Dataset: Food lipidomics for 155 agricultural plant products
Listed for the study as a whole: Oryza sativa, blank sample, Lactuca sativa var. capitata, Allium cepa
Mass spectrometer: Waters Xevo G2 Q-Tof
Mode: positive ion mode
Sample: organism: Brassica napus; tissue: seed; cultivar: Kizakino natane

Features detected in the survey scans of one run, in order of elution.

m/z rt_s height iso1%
114.0931 406 7.3e2 -
989.8397 406 6.0e2 -
127.1111 406 4.8e2 -
477.3644 406 4.8e2 -
847.7287 406 3.6e2 -
895.7397 407 7.9e2 -
861.7130 407 7.6e2 -
988.8626 407 5.9e2 -
694.6246 407 5.6e2 -
226.1860 407 5.0e2 -
433.3169 407 3.5e2 -
937.7159 409 7.4e2 -
947.8172 409 5.7e2 -
384.3481 409 4.8e2 -
898.7484 410 9.6e2 -
854.7489 410 8.2e2 -
909.6997 410 7.2e2 -
400.3571 410 5.4e2 -
237.1766 410 4.9e2 -
696.6847 410 3.9e2 -
156.1142 410 3.4e2 -
900.7120 411 6.3e2 -
971.8288 411 5.7e2 -
941.7988 413 1.5e3 -
985.7945 413 7.0e2 -
195.1192 413 3.9e2 -
198.1607 413 3.8e2 -
872.7437 415 1.4e3 -
932.6573 415 1.0e3 -
961.8192 416 1.7e3 -
872.7246 416 1.6e3 -
957.7947 416 1.3e3 -
646.6039 416 1.2e3 -
1026.8454 416 7.6e2 -
936.6838 416 7.1e2 -
788.6475 416 5.4e2 -
907.8072 416 4.8e2 -
972.8115 416 4.5e2 -
903.7548 417 1.8e3 -
894.7211 417 1.5e3 45
974.8092 417 7.9e2 -
371.3264 417 7.1e2 -
986.8337 417 3.7e2 -
899.7459 419 1.2e3 40
877.7376 419 8.0e2 -
199.1676 419 3.9e2 -
978.8411 419 3.9e2 -
902.7666 420 1.4e3 -
963.8269 420 7.1e2 -
195.1241 420 6.4e2 -
449.3417 420 4.8e2 -
1032.8720 420 4.3e2 -
986.7897 421 7.9e2 -
1030.8855 421 5.2e2 -
421.3289 421 4.8e2 -
865.6892 421 4.8e2 -
970.8113 422 7.8e2 -
237.1711 422 6.2e2 -
985.8291 422 5.9e2 -
870.7139 422 5.5e2 -
939.8295 422 5.2e2 -
338.3426 422 4.6e2 -
146.9804 422 4.4e2 -
167.0333 422 3.8e2 -
187.1276 423 3.7e2 -
659.5659 424 1.1e3 -
698.6449 424 9.6e2 -
938.7046 424 7.0e2 -
786.6351 424 4.9e2 -
517.3021 424 3.6e2 -
902.7229 425 1.2e3 -
916.6723 425 8.0e2 -
182.1879 425 6.4e2 -
897.7170 425 4.7e2 -
948.7869 425 4.0e2 -
477.3737 425 3.8e2 -
198.1577 425 3.4e2 -
907.6708 426 1.6e3 -
906.2556 426 1.5e3 69
869.7157 426 1.3e3 -
859.7348 426 1.3e3 -
261.1517 426 6.0e2 -
973.8171 426 5.4e2 -
144.9844 426 5.2e2 -
379.3366 426 5.0e2 -
908.7078 426 3.6e2 -
899.7602 428 1.7e3 -
696.6451 428 1.1e3 -
875.7491 428 9.7e2 -
924.7446 428 7.0e2 -
1016.8383 428 4.3e2 -
873.7611 428 3.3e2 -
188.9570 429 1.4e3 -
933.6666 429 9.1e2 -
151.0960 429 8.9e2 -
199.1705 429 8.5e2 -
991.8215 429 7.6e2 -
875.7206 429 6.6e2 63
444.4118 429 6.6e2 -
966.7917 429 5.0e2 -
1046.8838 429 3.9e2 -
384.3468 429 3.3e2 -
969.8015 431 1.7e3 -
968.8057 431 1.6e3 -
901.7519 431 1.5e3 67
171.1335 431 4.6e2 -
941.8001 433 1.8e3 -
427.3730 433 1.6e3 -
251.1859 433 1.4e3 -
982.8043 433 1.3e3 -
279.1599 433 1.3e3 -
673.5929 433 8.6e2 -
983.8195 433 8.5e2 -
1000.8141 433 7.4e2 -
400.3492 433 4.9e2 -
987.8372 433 4.1e2 -
838.6884 435 1.5e3 -
969.8234 435 8.6e2 -
909.8147 435 8.3e2 -
908.7828 436 1.8e3 -
399.3406 436 1.8e3 -
228.1946 436 1.4e3 -
381.3484 436 1.0e3 -
909.7708 436 6.9e2 -
371.3163 437 8.2e2 -
878.7597 437 7.4e2 -
102.0923 437 4.3e2 -
869.6697 439 1.1e3 -
935.7853 439 7.5e2 -
428.3760 439 6.7e2 -
421.3161 439 3.6e2 -
1003.8621 439 3.6e2 -
427.3808 440 1.7e3 -
103.1108 440 1.1e3 -
872.7489 440 8.6e2 -
879.7530 440 8.0e2 -
935.8364 442 1.2e3 -
871.7387 442 9.1e2 -
876.7606 442 7.0e2 -
384.3435 442 5.7e2 -
907.7869 443 1.3e3 -
895.7128 443 1.0e3 -
1034.8989 443 9.7e2 67
922.8325 443 9.4e2 -
1004.8492 443 6.0e2 -
449.3416 443 4.7e2 -
749.6192 443 4.6e2 -
117.0888 443 4.4e2 -
989.8677 443 4.3e2 -
927.8118 443 3.9e2 -
895.8052 445 1.1e3 -
967.8101 445 9.6e2 -
926.7806 447 1.4e3 -
195.1247 447 9.9e2 -
884.7503 447 5.8e2 -
972.8446 449 1.7e3 42
914.5124 449 8.6e2 -
884.7782 449 7.6e2 -
976.8177 449 4.0e2 -
692.5990 450 1.7e3 -
984.8333 450 1.6e3 -
1044.8743 450 1.2e3 -
1002.8394 450 7.8e2 -
1016.8489 452 5.3e2 -
477.3659 452 3.8e2 -
932.8331 453 1.1e3 -
752.6694 453 7.3e2 -
726.6485 453 4.6e2 -
187.1276 453 4.0e2 -
831.7206 455 1.4e3 -
981.2629 455 1.1e3 -
884.7916 455 7.0e2 -
989.8518 455 6.7e2 -
887.6537 456 1.4e3 47
517.2898 456 6.5e2 -
877.7750 456 5.2e2 -
981.8141 457 9.6e2 -
237.1608 457 4.4e2 -
900.8014 457 4.2e2 -
156.1125 457 3.4e2 -
902.7712 459 1.5e3 -
171.1492 459 1.4e3 -
740.6728 459 6.8e2 -
966.7699 459 5.2e2 -
900.7684 459 4.8e2 -
968.8011 461 1.3e3 -
103.1130 461 1.1e3 -
968.8371 461 9.5e2 -
909.8085 461 7.4e2 -
948.7641 461 6.7e2 -
967.7910 461 5.3e2 -
477.3747 461 4.7e2 -
897.7180 463 1.8e3 -
990.8674 463 1.4e3 -
295.2231 463 1.0e3 -
949.8660 463 8.3e2 -
428.3769 463 6.5e2 -
1014.8636 463 4.7e2 -
917.6691 463 4.5e2 -
485.4271 463 3.3e2 -
